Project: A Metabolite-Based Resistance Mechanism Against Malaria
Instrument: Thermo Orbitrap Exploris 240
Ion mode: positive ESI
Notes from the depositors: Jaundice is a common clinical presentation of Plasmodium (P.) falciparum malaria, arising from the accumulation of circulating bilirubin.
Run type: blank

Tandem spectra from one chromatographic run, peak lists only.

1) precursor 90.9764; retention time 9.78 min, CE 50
Ion m/z | height
----- | -----
66.2298 | 1000
47.7207 | 904
65.1562 | 874
66.2253 | 863

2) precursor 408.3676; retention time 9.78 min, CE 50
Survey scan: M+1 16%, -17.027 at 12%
Ion m/z | height
----- | -----
96.0259 | 1000
87.2891 | 925
245.3179 | 829
124.4033 | 784

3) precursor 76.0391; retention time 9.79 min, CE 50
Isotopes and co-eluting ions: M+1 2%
Ion m/z | height
----- | -----
76.0396 | 1000
72.6433 | 541

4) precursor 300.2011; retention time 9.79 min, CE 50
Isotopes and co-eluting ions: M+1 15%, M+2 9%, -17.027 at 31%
Ion m/z | height
----- | -----
296.8386 | 1000
99.6880 | 964
103.9828 | 938
122.4265 | 847
51.4178 | 787
68.9099 | 728

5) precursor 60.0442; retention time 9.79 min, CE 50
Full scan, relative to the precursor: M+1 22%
Ion m/z | height
----- | -----
60.0443 | 1000
43.0178 | 375
42.0338 | 23

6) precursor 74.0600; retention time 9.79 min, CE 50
Ion m/z | height
----- | -----
46.0650 | 1000
74.0600 | 53

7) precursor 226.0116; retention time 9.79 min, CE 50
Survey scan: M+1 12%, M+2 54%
Ion m/z | height
----- | -----
106.5559 | 1000
172.9781 | 946
88.1459 | 788
90.3147 | 758
57.7365 | 744

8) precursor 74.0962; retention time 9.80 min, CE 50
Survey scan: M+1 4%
Ion m/z | height
----- | -----
74.0964 | 1000
46.0650 | 115

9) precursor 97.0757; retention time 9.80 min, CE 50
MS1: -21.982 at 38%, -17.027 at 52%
Ion m/z | height
----- | -----
97.0760 | 1000

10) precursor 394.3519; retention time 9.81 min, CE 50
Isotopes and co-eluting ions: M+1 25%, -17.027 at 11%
Ion m/z | height
----- | -----
100.3258 | 1000
278.2095 | 940
73.2103 | 912
70.7419 | 910
274.2202 | 885
89.6702 | 855
193.4953 | 833
285.8648 | 809

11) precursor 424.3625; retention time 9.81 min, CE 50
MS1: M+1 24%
Ion m/z | height
----- | -----
142.0368 | 1000
56.4237 | 989
211.2517 | 898
108.4065 | 879
84.5261 | 802
53.4746 | 755
97.1563 | 739

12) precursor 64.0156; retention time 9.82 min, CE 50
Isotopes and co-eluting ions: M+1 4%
Ion m/z | height
----- | -----
50.3881 | 1000
49.1029 | 949

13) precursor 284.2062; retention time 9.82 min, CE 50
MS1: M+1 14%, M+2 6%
Ion m/z | height
----- | -----
92.4234 | 1000
72.1428 | 842

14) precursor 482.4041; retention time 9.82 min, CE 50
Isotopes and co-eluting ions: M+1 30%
Ion m/z | height
----- | -----
114.4448 | 1000
254.3624 | 999
392.8983 | 951
95.5585 | 950
51.4578 | 869
76.2807 | 862
52.3220 | 842
167.6095 | 798

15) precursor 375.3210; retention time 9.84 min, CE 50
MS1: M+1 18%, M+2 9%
Ion m/z | height
----- | -----
328.6624 | 1000
324.4040 | 996
117.9241 | 980
277.1852 | 953

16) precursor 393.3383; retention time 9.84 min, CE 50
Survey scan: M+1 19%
Ion m/z | height
----- | -----
322.2530 | 1000
251.1675 | 393
250.1619 | 364
76.9451 | 352
185.9394 | 342
296.8276 | 334
207.0335 | 328
182.7956 | 327
93.0371 | 321
368.1082 | 309

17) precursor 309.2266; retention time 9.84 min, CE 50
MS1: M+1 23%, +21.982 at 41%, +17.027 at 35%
Ion m/z | height
----- | -----
59.0492 | 1000
50.4164 | 587
130.5247 | 553

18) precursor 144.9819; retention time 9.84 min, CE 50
Ion m/z | height
----- | -----
121.9665 | 1000
62.9291 | 841
58.0651 | 786
63.9529 | 496
84.0347 | 455
138.9975 | 409

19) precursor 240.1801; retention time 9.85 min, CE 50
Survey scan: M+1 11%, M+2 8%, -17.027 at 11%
Ion m/z | height
----- | -----
55.9960 | 1000
51.2202 | 996
151.9947 | 979
90.2766 | 971
56.9221 | 964

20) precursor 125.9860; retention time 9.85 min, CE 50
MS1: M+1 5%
Ion m/z | height
----- | -----
61.3001 | 1000
46.9933 | 893
115.1255 | 846
44.5222 | 785

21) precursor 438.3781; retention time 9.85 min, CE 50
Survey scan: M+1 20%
Ion m/z | height
----- | -----
111.7303 | 1000
100.6324 | 866

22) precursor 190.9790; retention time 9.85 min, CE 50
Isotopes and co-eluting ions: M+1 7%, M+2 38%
Ion m/z | height
----- | -----
152.0741 | 1000
152.1327 | 938
57.5888 | 918
62.0654 | 906
45.3227 | 879
131.4965 | 865
76.4931 | 855
186.3496 | 829

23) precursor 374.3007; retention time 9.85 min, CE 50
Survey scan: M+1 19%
Ion m/z | height
----- | -----
270.9680 | 1000
230.9780 | 910
110.9729 | 881
71.0930 | 829

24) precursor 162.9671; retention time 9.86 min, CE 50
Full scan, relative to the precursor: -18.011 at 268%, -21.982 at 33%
Ion m/z | height
----- | -----
56.2202 | 1000
43.0118 | 846

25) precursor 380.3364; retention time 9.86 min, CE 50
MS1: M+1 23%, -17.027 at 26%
Ion m/z | height
----- | -----
152.1324 | 1000
103.9981 | 880
78.0975 | 862
287.3210 | 709

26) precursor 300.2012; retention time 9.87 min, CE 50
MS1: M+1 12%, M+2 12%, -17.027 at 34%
Ion m/z | height
----- | -----
66.5564 | 1000
57.0643 | 971
65.5063 | 961
54.9089 | 940

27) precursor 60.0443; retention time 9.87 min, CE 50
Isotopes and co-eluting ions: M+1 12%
Ion m/z | height
----- | -----
60.0443 | 1000
43.0178 | 343
42.0337 | 29

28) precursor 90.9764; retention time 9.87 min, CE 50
Ion m/z | height
----- | -----
530.1876 | 1000
163.0887 | 954
185.4527 | 944
155.1297 | 905
144.0750 | 854
194.6746 | 810
266.8766 | 779

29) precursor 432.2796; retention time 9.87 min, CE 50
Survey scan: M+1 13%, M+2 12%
Ion m/z | height
----- | -----
192.4438 | 1000
80.8081 | 977
65.2884 | 918

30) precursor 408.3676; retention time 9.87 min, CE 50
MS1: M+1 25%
Ion m/z | height
----- | -----
55.6310 | 1000
51.3331 | 889
80.9058 | 873
74.4389 | 844

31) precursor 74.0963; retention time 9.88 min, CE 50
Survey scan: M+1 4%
Ion m/z | height
----- | -----
74.0963 | 1000
46.0650 | 100

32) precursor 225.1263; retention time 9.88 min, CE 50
Ion m/z | height
----- | -----
58.0652 | 1000
225.1290 | 733
88.0801 | 487
168.0689 | 482
196.9258 | 457
77.0793 | 456
91.9711 | 447

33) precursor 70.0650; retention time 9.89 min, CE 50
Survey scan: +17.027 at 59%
Ion m/z | height
----- | -----
70.0653 | 1000
59.5253 | 241

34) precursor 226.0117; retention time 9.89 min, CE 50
Ion m/z | height
----- | -----
156.3998 | 1000
56.8461 | 994
70.1883 | 993
51.1724 | 960
124.0663 | 910
62.5451 | 900
70.7338 | 844
95.7184 | 839

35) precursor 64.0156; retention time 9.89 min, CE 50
Ion m/z | height
----- | -----
40.1914 | 1000
61.5443 | 792

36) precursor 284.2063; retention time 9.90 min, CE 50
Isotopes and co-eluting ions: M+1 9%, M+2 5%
Ion m/z | height
----- | -----
63.9340 | 1000
89.0594 | 927
127.0279 | 920
121.0893 | 790

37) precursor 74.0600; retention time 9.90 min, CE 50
Ion m/z | height
----- | -----
46.0650 | 1000
74.0599 | 46

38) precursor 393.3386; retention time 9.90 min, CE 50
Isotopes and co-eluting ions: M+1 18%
Ion m/z | height
----- | -----
94.5287 | 1000
57.8674 | 875
163.3997 | 867
138.5153 | 842
60.8650 | 750
105.7382 | 750
84.1534 | 725

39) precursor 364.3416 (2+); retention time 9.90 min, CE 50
Ion m/z | height
----- | -----
402.6407 | 1000
108.9796 | 904
244.2115 | 861
480.7070 | 810

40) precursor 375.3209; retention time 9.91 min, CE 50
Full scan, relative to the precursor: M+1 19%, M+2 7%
Ion m/z | height
----- | -----
130.3272 | 1000
138.4871 | 999
50.2317 | 979

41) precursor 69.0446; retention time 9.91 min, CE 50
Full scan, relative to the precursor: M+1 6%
Ion m/z | height
----- | -----
69.0447 | 1000
61.1411 | 105
59.3055 | 99
66.1549 | 98
46.3199 | 95

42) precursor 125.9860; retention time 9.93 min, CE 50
Ion m/z | height
----- | -----
106.2367 | 1000
96.8640 | 968
49.1774 | 924
42.1194 | 887
105.5139 | 876
45.9667 | 826

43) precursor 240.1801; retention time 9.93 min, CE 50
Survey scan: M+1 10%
Ion m/z | height
----- | -----
203.6475 | 1000
62.4035 | 984
52.7391 | 972
54.0663 | 955
84.2426 | 902
168.3072 | 884
53.2435 | 861
52.8683 | 833
66.3381 | 830

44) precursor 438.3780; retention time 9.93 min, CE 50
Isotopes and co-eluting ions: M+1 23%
Ion m/z | height
----- | -----
89.0594 | 1000
244.2797 | 920
68.0248 | 872
221.2624 | 861
104.1258 | 854

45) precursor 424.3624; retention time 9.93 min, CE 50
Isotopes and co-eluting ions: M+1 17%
Ion m/z | height
----- | -----
173.0293 | 1000
100.8106 | 987
259.3521 | 967
364.5149 | 958
53.1839 | 882
114.8594 | 875

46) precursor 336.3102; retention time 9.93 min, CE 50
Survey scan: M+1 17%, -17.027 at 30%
Ion m/z | height
----- | -----
270.0494 | 1000
173.8249 | 855
54.9242 | 837
69.9199 | 807

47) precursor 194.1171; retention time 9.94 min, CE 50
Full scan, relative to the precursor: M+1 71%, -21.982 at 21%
Ion m/z | height
----- | -----
135.0440 | 1000
194.1175 | 850
58.0653 | 257
107.0489 | 204
176.0704 | 122

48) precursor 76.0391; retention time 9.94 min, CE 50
Ion m/z | height
----- | -----
76.0394 | 1000

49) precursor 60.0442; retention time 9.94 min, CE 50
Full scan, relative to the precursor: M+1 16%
Ion m/z | height
----- | -----
60.0443 | 1000
43.0178 | 357
42.0337 | 23

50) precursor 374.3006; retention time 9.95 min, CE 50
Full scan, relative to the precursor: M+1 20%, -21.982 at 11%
Ion m/z | height
----- | -----
284.8387 | 1000
127.8161 | 952
160.1314 | 907
296.3870 | 901
315.7342 | 851
175.2898 | 838

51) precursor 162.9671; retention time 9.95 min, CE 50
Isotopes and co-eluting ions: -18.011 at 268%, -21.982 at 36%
Ion m/z | height
----- | -----
41.8456 | 1000
92.9678 | 986
109.2308 | 967
52.4851 | 935
52.7306 | 918
75.0094 | 898
125.5172 | 895
63.9247 | 873
58.8177 | 839

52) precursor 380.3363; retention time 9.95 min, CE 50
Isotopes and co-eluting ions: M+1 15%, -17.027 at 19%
Ion m/z | height
----- | -----
95.6023 | 1000
317.0918 | 941
196.4514 | 927
84.4464 | 883
92.1489 | 865
329.5925 | 862
59.8128 | 799

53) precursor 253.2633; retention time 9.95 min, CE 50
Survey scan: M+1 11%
Ion m/z | height
----- | -----
253.2637 | 1000
242.4337 | 424
65.8421 | 375
52.6617 | 371

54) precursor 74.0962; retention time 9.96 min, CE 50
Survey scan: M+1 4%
Ion m/z | height
----- | -----
74.0963 | 1000
46.0650 | 103

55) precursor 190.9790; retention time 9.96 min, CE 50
Ion m/z | height
----- | -----
46.4979 | 1000
68.8200 | 968
160.0896 | 960
77.4725 | 912

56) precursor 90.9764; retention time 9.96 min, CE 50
Ion m/z | height
----- | -----
52.8489 | 1000
44.6824 | 947
78.4449 | 912

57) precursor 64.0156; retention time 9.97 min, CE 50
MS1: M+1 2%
Ion m/z | height
----- | -----
44.6316 | 1000
47.3584 | 829

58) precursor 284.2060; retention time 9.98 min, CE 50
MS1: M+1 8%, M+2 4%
Ion m/z | height
----- | -----
228.4340 | 1000
259.5616 | 899
195.8748 | 857
81.4456 | 817
77.9462 | 813

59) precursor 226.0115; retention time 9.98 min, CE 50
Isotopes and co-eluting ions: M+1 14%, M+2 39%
Ion m/z | height
----- | -----
129.6130 | 1000
150.2122 | 989

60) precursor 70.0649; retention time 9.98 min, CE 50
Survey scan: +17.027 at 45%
Ion m/z | height
----- | -----
70.0651 | 1000
40.2625 | 243

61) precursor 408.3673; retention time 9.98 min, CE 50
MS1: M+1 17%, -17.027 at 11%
Ion m/z | height
----- | -----
182.0282 | 1000
70.9803 | 966
93.0100 | 878
388.9604 | 833

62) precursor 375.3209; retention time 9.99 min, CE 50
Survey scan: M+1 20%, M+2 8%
Ion m/z | height
----- | -----
109.6992 | 1000
76.3605 | 941
77.7886 | 903
264.7688 | 872
286.5168 | 833
86.1539 | 828

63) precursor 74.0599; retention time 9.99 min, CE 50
Ion m/z | height
----- | -----
46.0650 | 1000

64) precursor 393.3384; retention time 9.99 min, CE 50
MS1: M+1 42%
Ion m/z | height
----- | -----
322.2530 | 1000
219.6251 | 260
106.0769 | 257
380.4468 | 231
83.1670 | 228
81.6913 | 209

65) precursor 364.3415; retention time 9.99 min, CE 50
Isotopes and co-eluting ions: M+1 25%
Ion m/z | height
----- | -----
211.8506 | 1000
74.1849 | 929
70.2162 | 851

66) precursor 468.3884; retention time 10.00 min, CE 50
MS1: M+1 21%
Ion m/z | height
----- | -----
315.3744 | 1000
181.9906 | 918
53.0029 | 871
68.9003 | 848

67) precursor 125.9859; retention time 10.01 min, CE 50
Ion m/z | height
----- | -----
108.0443 | 1000
94.6414 | 883
94.5787 | 778
93.4007 | 732
40.1517 | 714
45.5248 | 710
56.3287 | 686
112.1680 | 681
73.2951 | 669

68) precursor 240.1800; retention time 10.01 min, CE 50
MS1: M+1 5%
Ion m/z | height
----- | -----
84.6906 | 1000
133.8490 | 983
141.3511 | 955
62.7767 | 917
178.5146 | 891

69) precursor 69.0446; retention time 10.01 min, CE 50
Ion m/z | height
----- | -----
69.0446 | 1000

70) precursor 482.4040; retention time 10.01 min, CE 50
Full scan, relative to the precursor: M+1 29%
Ion m/z | height
----- | -----
89.0596 | 1000
244.7356 | 751
86.9561 | 710
143.1892 | 633
297.8504 | 608

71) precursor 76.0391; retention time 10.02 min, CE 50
Ion m/z | height
----- | -----
76.0392 | 1000

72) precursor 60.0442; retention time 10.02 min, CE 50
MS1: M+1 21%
Ion m/z | height
----- | -----
60.0443 | 1000
43.0178 | 363
42.0337 | 17

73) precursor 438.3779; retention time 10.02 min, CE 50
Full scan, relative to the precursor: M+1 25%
Ion m/z | height
----- | -----
89.0598 | 1000
98.0433 | 918
419.2469 | 884
166.1910 | 768

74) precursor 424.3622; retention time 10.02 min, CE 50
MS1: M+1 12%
Ion m/z | height
----- | -----
61.1737 | 1000
280.8259 | 986
214.2744 | 943
99.4300 | 914
132.1760 | 840
